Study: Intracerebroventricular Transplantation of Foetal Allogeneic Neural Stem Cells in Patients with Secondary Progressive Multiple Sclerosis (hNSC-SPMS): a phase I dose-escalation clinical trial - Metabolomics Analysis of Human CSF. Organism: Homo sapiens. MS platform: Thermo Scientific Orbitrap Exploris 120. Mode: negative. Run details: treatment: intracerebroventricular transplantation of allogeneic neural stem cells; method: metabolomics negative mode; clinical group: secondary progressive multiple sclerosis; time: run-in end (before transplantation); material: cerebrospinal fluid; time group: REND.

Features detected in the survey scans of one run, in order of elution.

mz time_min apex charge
387.286 2.07 2.1e5 -
191.108 2.07 1.5e5 -
248.080 2.07 1.5e5 -
112.922 2.07 1.5e5 -
306.031 2.07 1.4e5 -
155.874 2.07 1.2e5 -
276.113 2.07 1.2e5 -
347.207 2.07 1.1e5 -
138.965 2.07 8.6e4 -
745.138 2.07 8.3e4 -
503.108 2.07 7.1e4 -
305.067 2.08 8.8e5 -
237.044 2.08 6.9e5 -
341.044 2.08 6.8e5 -
256.236 2.08 2.3e5 -
343.041 2.08 2.1e5 -
305.176 2.08 1.3e5 -
199.059 2.08 1.3e5 -
339.181 2.08 1.2e5 -
444.198 2.08 9.7e4 -
226.801 2.08 9.2e4 -
211.095 2.08 8.5e4 -
213.150 2.08 8.3e5 1
215.051 2.08 2.5e5 -
256.054 2.08 2.4e5 -
846.623 2.08 1.6e5 1
283.192 2.08 1.5e5 -
343.267 2.08 1.0e5 -
158.939 2.08 9.1e4 -
521.219 2.08 9.0e4 -
118.016 2.08 8.7e4 -
301.006 2.09 7.2e5 -
271.192 2.09 4.8e5 -
306.197 2.09 3.3e5 -
293.176 2.09 2.3e5 -
182.955 2.09 2.1e5 -
155.108 2.09 1.6e5 -
418.326 2.09 1.5e5 -
249.841 2.09 1.5e5 -
282.995 2.09 1.2e5 -
219.103 2.09 9.2e4 -
511.359 2.09 8.4e4 -
435.260 2.09 8.1e4 -
269.249 2.09 8.0e4 -
251.165 2.09 7.2e4 -
87.045 2.09 7.2e4 -
164.929 2.09 6.9e4 -
361.063 2.09 1.2e6 -
134.866 2.09 6.1e5 -
375.079 2.09 4.2e5 -
245.845 2.09 3.8e5 -
357.228 2.09 3.4e5 1
307.011 2.09 3.3e5 -
392.309 2.09 3.2e5 -
313.042 2.09 2.0e5 -
362.062 2.09 1.9e5 -
363.060 2.09 1.4e5 -
158.911 2.09 1.4e5 -
284.268 2.09 1.4e5 -
471.264 2.09 1.3e5 -
674.097 2.09 1.3e5 -
281.249 2.09 1.1e5 -
549.290 2.09 1.0e5 -
797.126 2.09 9.2e4 -
448.167 2.09 8.2e4 -
422.150 2.09 7.4e4 -
160.908 2.09 6.6e4 -
366.222 2.10 8.0e5 -
179.071 2.10 5.9e5 -
306.201 2.10 5.9e5 -
417.341 2.10 5.1e5 1
534.410 2.10 3.5e5 -
459.294 2.10 3.1e5 -
324.218 2.10 2.3e5 -
917.479 2.10 2.2e5 2
253.217 2.10 2.1e5 -
205.087 2.10 2.0e5 -
352.202 2.10 1.8e5 -
525.201 2.10 1.7e5 -
454.274 2.10 1.6e5 -
405.304 2.10 1.6e5 -
94.925 2.10 1.5e5 -
224.803 2.10 1.4e5 -
872.694 2.10 1.3e5 -
315.218 2.10 1.3e5 -
271.888 2.10 1.3e5 -
403.325 2.10 1.1e5 -
685.151 2.10 1.0e5 -
447.169 2.10 9.5e4 -
342.178 2.10 9.2e4 -
409.262 2.10 9.2e4 -
135.895 2.10 8.3e4 -
474.406 2.10 8.0e4 -
405.268 2.10 7.1e4 -
216.854 2.10 6.9e4 -
256.846 2.10 6.8e4 -
365.265 2.10 1.3e6 1
671.100 2.10 7.8e5 -
445.239 2.10 4.8e5 -
189.092 2.10 4.3e5 -
